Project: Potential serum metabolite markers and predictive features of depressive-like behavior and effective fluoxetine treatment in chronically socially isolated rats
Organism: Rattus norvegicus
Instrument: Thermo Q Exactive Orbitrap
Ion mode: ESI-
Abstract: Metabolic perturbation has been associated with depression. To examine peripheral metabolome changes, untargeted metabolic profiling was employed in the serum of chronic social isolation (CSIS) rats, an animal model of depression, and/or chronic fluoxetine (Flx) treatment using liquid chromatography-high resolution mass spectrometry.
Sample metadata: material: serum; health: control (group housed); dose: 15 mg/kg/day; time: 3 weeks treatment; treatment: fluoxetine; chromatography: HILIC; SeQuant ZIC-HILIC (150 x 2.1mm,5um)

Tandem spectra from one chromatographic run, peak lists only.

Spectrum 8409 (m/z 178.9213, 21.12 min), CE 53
VS (over 60%):
55.3983	99.8383	166.4754

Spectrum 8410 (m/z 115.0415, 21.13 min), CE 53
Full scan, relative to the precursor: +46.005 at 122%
VS (over 60%):
68.0139	68.7475	94.3363	96.3987

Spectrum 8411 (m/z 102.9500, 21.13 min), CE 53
VS (over 60%):
59.0138	73.0297
S (25 to 60%):
57.0345

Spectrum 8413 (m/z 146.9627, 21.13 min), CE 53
VS (over 60%):
61.9883
M (5 to 25%):
89.0251
W (up to 5%):
102.9503	111.0944	118.9677	126.9844	134.0831	138.0285

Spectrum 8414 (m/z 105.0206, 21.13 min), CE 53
VS (over 60%):
55.0932

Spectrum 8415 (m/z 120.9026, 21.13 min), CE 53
VS (over 60%):
68.2968	73.6176	75.1612

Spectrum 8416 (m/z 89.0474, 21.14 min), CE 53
VS (over 60%):
71.0139
S (25 to 60%):
87.0096

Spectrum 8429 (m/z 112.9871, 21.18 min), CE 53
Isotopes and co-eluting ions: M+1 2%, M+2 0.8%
VS (over 60%):
68.9958
W (up to 5%):
57.0837	63.2836	65.8669	66.2012	66.4187	68.7719	83.2630

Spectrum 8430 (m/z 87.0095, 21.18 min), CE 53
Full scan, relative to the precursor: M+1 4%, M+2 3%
VS (over 60%):
87.0094
M (5 to 25%):
63.4467	77.5210	80.1015

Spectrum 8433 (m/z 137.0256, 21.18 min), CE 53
VS (over 60%):
93.0356
M (5 to 25%):
59.4253	60.4181	63.3699	67.5114	69.7038	71.4426	117.0344

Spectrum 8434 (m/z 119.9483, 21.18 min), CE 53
VS (over 60%):
61.9882
M (5 to 25%):
51.5508	53.2149	55.6021	74.0080	86.8329	103.5622

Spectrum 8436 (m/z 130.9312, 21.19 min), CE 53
VS (over 60%):
62.7813	81.8229	85.0665	90.9739	124.5423
S (25 to 60%):
62.7682

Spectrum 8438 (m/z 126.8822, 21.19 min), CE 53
VS (over 60%):
82.9466
S (25 to 60%):
51.1748	53.6268	61.2078	61.2110	67.2099	74.8730	97.3726

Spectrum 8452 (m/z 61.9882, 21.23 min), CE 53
VS (over 60%):
61.9883

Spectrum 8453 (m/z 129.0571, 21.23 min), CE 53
VS (over 60%):
84.9436	91.9749
S (25 to 60%):
59.7489	63.5019	85.8095	88.1301	94.7683

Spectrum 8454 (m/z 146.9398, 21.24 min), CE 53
VS (over 60%):
61.9883
M (5 to 25%):
102.9497	118.9676
W (up to 5%):
87.9257

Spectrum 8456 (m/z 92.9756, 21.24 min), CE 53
VS (over 60%):
60.7146	64.2399	64.9031	80.4080

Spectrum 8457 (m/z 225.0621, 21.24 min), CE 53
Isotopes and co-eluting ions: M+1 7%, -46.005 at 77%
VS (over 60%):
78.5434	90.2852	139.7918	170.9096	182.4368

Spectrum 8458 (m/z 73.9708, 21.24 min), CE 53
VS (over 60%):
52.8101	55.7747	55.9554	71.4436

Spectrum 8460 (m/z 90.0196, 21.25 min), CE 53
VS (over 60%):
52.6461	55.9737	57.4579	58.1203	63.1039	65.3117	67.4979	67.5014	76.3616	80.4189	84.9046

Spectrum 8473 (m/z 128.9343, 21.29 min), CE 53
VS (over 60%):
84.9436
S (25 to 60%):
50.2034	73.2215	78.2819	78.7454

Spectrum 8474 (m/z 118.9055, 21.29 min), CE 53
VS (over 60%):
51.8789	59.7869	69.3348	70.5890	71.5639	71.9285	76.8135	80.1318	101.8563	106.6795

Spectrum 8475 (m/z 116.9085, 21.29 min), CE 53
VS (over 60%):
99.9270
S (25 to 60%):
73.0297	88.9964
M (5 to 25%):
96.0262

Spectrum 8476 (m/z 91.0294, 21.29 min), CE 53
VS (over 60%):
91.0295
S (25 to 60%):
61.9828	67.5681

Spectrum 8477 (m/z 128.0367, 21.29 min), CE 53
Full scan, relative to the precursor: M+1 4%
VS (over 60%):
128.0370
S (25 to 60%):
79.9089	83.9351	90.8765	91.9757

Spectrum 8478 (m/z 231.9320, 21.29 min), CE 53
VS (over 60%):
60.0180	69.0796	121.9664	158.0935

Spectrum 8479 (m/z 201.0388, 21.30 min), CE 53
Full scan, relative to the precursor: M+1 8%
VS (over 60%):
89.0252
S (25 to 60%):
90.8910	91.0087	136.9270
M (5 to 25%):
55.0763

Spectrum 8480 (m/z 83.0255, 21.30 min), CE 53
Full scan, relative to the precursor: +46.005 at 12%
VS (over 60%):
83.0258
S (25 to 60%):
68.2524

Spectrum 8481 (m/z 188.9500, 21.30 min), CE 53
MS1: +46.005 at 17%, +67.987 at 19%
VS (over 60%):
64.8343	66.2016	75.6806	80.0418	110.7324	113.5257	117.4798	128.7357	143.3182	144.9610	174.5832

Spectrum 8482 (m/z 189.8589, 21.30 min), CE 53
VS (over 60%):
91.9749	161.8781	179.1378	186.9892
S (25 to 60%):
68.0390	125.0908

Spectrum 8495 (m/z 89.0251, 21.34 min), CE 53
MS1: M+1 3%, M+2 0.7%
VS (over 60%):
89.0251
W (up to 5%):
71.0139	87.0092

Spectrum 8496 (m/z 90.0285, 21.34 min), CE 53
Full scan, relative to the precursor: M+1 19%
VS (over 60%):
90.0283
W (up to 5%):
58.0463	59.9532	72.0448

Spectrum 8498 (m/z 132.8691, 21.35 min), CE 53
VS (over 60%):
132.8694
M (5 to 25%):
69.9106	88.3174

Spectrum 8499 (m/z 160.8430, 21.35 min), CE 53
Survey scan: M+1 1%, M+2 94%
VS (over 60%):
160.8435
M (5 to 25%):
52.4135	55.5542	60.6779	67.2066	73.0301	78.1244

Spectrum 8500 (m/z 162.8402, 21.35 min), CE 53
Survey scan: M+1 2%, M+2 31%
VS (over 60%):
162.8400
M (5 to 25%):
60.0688	73.0896	78.0532	91.9758	119.9638	148.0060

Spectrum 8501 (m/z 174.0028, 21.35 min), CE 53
VS (over 60%):
61.9883
M (5 to 25%):
59.0692	82.4223	91.4598	91.9742	107.3937	110.7697

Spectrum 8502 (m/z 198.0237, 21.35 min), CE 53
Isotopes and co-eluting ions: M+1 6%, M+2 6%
VS (over 60%):
61.9883	145.8303	152.9855	198.0246
S (25 to 60%):
61.0833	77.9741	103.0107

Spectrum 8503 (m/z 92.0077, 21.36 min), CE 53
VS (over 60%):
59.8262	60.4156	74.2835	89.3033

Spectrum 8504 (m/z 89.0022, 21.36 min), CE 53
VS (over 60%):
71.0139	87.0094

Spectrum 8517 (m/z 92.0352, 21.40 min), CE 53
VS (over 60%):
92.0354
W (up to 5%):
56.8916	82.9856

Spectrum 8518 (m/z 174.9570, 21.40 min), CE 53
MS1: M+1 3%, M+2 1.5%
VS (over 60%):
90.9722	118.9675	146.9624
M (5 to 25%):
52.0227	56.0576	90.0232	174.9578

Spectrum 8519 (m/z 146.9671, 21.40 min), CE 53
VS (over 60%):
61.9882
M (5 to 25%):
87.9258	89.0251	102.9497
W (up to 5%):
58.9588

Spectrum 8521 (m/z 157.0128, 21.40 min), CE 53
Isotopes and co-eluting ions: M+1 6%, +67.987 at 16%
VS (over 60%):
89.0249
M (5 to 25%):
59.6491	60.3088	60.6282	68.3674	75.6752

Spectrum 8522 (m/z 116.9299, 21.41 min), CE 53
VS (over 60%):
99.9270	116.9295
S (25 to 60%):
61.8917	73.0298	97.0244

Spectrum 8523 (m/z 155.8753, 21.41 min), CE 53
VS (over 60%):
57.9755
S (25 to 60%):
155.8752
M (5 to 25%):
67.9172	110.1303	112.9178

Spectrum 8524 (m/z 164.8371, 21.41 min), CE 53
VS (over 60%):
164.8372
S (25 to 60%):
52.2129	56.7150	61.2604	65.7718	72.9862	78.5771	82.4070	123.8390

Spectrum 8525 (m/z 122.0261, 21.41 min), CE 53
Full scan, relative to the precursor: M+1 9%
VS (over 60%):
61.9882	94.0306	122.0261
S (25 to 60%):
79.9888	89.8808	98.8988	105.9082

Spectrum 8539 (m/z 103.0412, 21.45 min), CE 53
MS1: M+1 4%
VS (over 60%):
57.0344	59.0137	73.0298	103.0412
S (25 to 60%):
78.9410

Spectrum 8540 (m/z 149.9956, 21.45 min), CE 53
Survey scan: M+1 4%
VS (over 60%):
51.1925	51.7505	55.6686

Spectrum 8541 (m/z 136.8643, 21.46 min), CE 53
VS (over 60%):
93.0355	136.8641
S (25 to 60%):
75.6019
M (5 to 25%):
52.0687	73.4044	77.2064	80.1981	105.3944

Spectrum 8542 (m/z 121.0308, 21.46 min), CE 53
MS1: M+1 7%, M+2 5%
VS (over 60%):
121.0308
M (5 to 25%):
82.0943	105.1280	112.8505

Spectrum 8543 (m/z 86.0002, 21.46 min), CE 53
VS (over 60%):
51.4245	78.6867	86.0001
S (25 to 60%):
50.9978	56.3257	80.9344

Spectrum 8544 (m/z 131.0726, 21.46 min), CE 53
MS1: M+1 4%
VS (over 60%):
85.0665
S (25 to 60%):
50.6549	51.2602	61.5808	62.5875	84.3922	86.9410

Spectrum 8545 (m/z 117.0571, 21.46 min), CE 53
VS (over 60%):
73.0297	87.0457	99.9266	117.0565
S (25 to 60%):
89.9630

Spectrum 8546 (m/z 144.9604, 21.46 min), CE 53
VS (over 60%):
61.1716	63.5756	64.8798	76.4908	142.6667

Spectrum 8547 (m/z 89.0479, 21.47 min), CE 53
VS (over 60%):
71.0138	87.0094

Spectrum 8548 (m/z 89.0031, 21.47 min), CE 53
VS (over 60%):
71.0139	87.0093

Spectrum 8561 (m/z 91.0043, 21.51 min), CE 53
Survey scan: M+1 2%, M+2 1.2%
VS (over 60%):
56.5354	60.5120	88.1265

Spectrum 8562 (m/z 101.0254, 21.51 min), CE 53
VS (over 60%):
59.0137	60.5154	73.0296	75.6877

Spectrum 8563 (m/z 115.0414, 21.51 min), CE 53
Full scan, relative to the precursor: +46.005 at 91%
VS (over 60%):
51.4482	51.9502	59.0168	60.5582	84.5115

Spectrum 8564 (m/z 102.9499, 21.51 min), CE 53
VS (over 60%):
59.0136	73.0297
S (25 to 60%):
57.0345

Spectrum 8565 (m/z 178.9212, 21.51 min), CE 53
VS (over 60%):
57.9756
S (25 to 60%):
62.0517	65.0251	77.0599	99.0379	135.8901	141.0173

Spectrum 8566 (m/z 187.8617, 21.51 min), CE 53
VS (over 60%):
141.8698
S (25 to 60%):
61.9883	62.9005	115.0281	154.1596	159.8796	159.9055

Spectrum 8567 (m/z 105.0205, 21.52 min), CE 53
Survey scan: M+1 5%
VS (over 60%):
71.0446	71.4816	78.5279	85.0704	93.7417

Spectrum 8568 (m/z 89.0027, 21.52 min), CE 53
VS (over 60%):
71.0139	87.0093

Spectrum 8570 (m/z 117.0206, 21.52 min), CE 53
VS (over 60%):
99.9270
S (25 to 60%):
50.1350	69.5762	71.3223
M (5 to 25%):
54.5229	59.6466

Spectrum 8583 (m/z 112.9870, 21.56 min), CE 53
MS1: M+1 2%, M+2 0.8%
VS (over 60%):
68.9958
W (up to 5%):
56.0269	94.0536	112.9879

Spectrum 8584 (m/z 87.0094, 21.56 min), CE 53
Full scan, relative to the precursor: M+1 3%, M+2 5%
VS (over 60%):
87.0093
S (25 to 60%):
60.6819
M (5 to 25%):
62.9635	63.1408

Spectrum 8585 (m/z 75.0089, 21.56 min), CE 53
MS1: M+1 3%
VS (over 60%):
75.0090
M (5 to 25%):
54.5784	55.3506	58.4707	60.6782	60.9338	66.3502	69.7703

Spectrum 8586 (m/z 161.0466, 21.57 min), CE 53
VS (over 60%):
51.0582	67.0596	94.1254	121.1164

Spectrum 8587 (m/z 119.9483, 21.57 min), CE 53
VS (over 60%):
61.9884
M (5 to 25%):
88.0409	96.1254	103.8784

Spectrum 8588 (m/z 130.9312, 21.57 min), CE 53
VS (over 60%):
61.7572	85.0666	89.1018	103.4728	121.4381
S (25 to 60%):
63.6549

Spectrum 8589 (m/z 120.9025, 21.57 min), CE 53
VS (over 60%):
50.7216	60.7643	70.9598	91.7410	111.1108

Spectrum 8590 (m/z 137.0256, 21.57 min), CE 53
VS (over 60%):
93.0355
S (25 to 60%):
137.0255
M (5 to 25%):
65.8870
